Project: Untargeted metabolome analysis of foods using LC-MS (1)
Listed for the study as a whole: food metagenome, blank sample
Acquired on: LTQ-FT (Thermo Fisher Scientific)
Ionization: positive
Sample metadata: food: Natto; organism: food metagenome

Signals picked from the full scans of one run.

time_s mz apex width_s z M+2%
1914 295.129 2.0e6 34 1 -
1914 389.239 2.0e6 19 - -
1914 733.362 1.6e6 15 - -
1914 390.186 1.6e6 11 - -
1914 286.176 1.4e6 42 - -
1918 295.165 8.6e6 19 1 -
1918 558.277 7.6e6 19 1 -
1918 491.781 2.5e6 15 - -
1925 513.304 1.3e6 15 - -
1929 475.276 2.9e6 61 - -
1929 631.341 2.2e6 15 - -
1929 677.326 1.9e6 58 1 -
1929 928.474 1.4e6 19 - -
1933 553.334 3.2e6 31 1 -
1933 418.237 2.7e6 15 - -
1933 261.649 2.2e6 16 - -
1937 399.260 1.0e7 19 1 -
1937 522.291 2.5e6 19 - -
1937 797.513 1.9e6 16 1 -
1937 267.134 1.5e6 19 - -
1937 750.378 1.4e6 19 - -
1937 1127.548 1.4e6 23 - -
1941 237.123 2.2e6 16 - -
1945 310.139 5.1e6 20 - -
1945 620.269 2.9e6 20 2 -
1945 374.228 2.6e6 24 - -
1945 655.786 2.3e6 20 2 -
1949 300.191 3.8e6 35 1 -
1949 458.296 1.5e6 20 - -
1949 460.277 1.4e6 16 - -
1953 901.425 5.5e6 32 1 13
1957 231.170 2.3e7 20 1 -
1957 736.362 2.7e6 32 1 -
1957 518.245 2.3e6 20 - -
1957 530.354 1.6e6 24 1 -
1957 656.436 1.4e6 16 - -
1961 461.333 6.6e6 20 1 -
1961 480.751 3.7e6 20 2 -
1965 295.129 2.2e6 23 1 -
1965 960.496 1.4e6 15 - -
1969 459.281 3.8e6 26 1 -
1972 475.276 1.1e7 14 1 5
1972 679.368 1.8e6 14 - -
1976 205.097 6.8e6 26 1 -
1976 409.187 1.9e6 18 1 -
1983 286.176 2.8e6 34 1 -
1986 620.268 1.9e6 15 2 -
1986 655.786 1.7e6 15 - -
1986 649.297 1.6e6 19 1 -
1986 833.416 1.5e6 16 - -
1986 1128.523 1.4e6 26 - -
1991 677.325 5.0e6 31 1 -
1991 734.346 4.3e6 16 1 -
1991 543.313 3.2e6 20 - -
1995 458.297 5.0e6 20 - -
1998 399.260 2.5e6 20 1 -
1998 423.187 1.6e6 16 - -
1998 847.431 1.4e6 45 - -
2002 615.298 1.9e6 16 1 -
2006 378.202 2.5e6 20 1 -
2006 488.274 1.4e6 19 - -
2010 539.319 3.2e6 16 1 -
2010 417.271 2.6e6 20 - -
2010 294.192 1.4e6 16 - -
2014 901.426 6.9e6 16 1 -
2014 478.229 4.9e6 24 1 -
2014 669.393 2.2e6 16 - -
2014 469.224 1.6e6 24 - -
2018 459.281 1.5e7 16 1 4
2018 736.363 4.9e6 16 1 -
2018 368.684 3.2e6 16 2 -
2026 680.287 2.6e6 24 1 -
2026 730.363 2.5e6 24 1 -
2026 787.383 2.1e6 16 - -
2030 1020.463 4.7e6 20 1 18
2030 456.282 2.9e6 20 1 -
2030 364.186 2.1e6 20 - -
2030 958.445 2.0e6 16 1 -
2034 662.336 1.5e7 20 1 -
2042 526.324 1.8e6 16 1 -
2046 847.432 4.8e6 20 1 13
2046 424.219 4.8e6 20 2 -
2046 415.255 3.6e6 16 1 -
2046 316.223 2.4e6 20 1 -
2046 469.224 1.8e6 20 2 -
2046 488.272 1.8e6 31 1 -
2050 553.334 2.2e6 28 - -
2050 680.287 2.1e6 19 - -
2050 583.789 1.4e6 24 2 -
2054 236.128 2.7e6 43 1 -
2054 681.272 2.6e6 19 1 -
2054 830.389 2.3e6 19 1 -
2054 730.362 2.2e6 19 - -
2058 671.372 1.3e7 23 1 8
2058 708.332 3.0e6 20 2 -
2062 599.340 5.2e6 20 1 -
2066 391.197 5.7e6 27 1 -
2066 716.346 4.3e6 24 1 9
2066 1147.554 2.0e6 54 - -
2066 560.329 1.9e6 16 - -
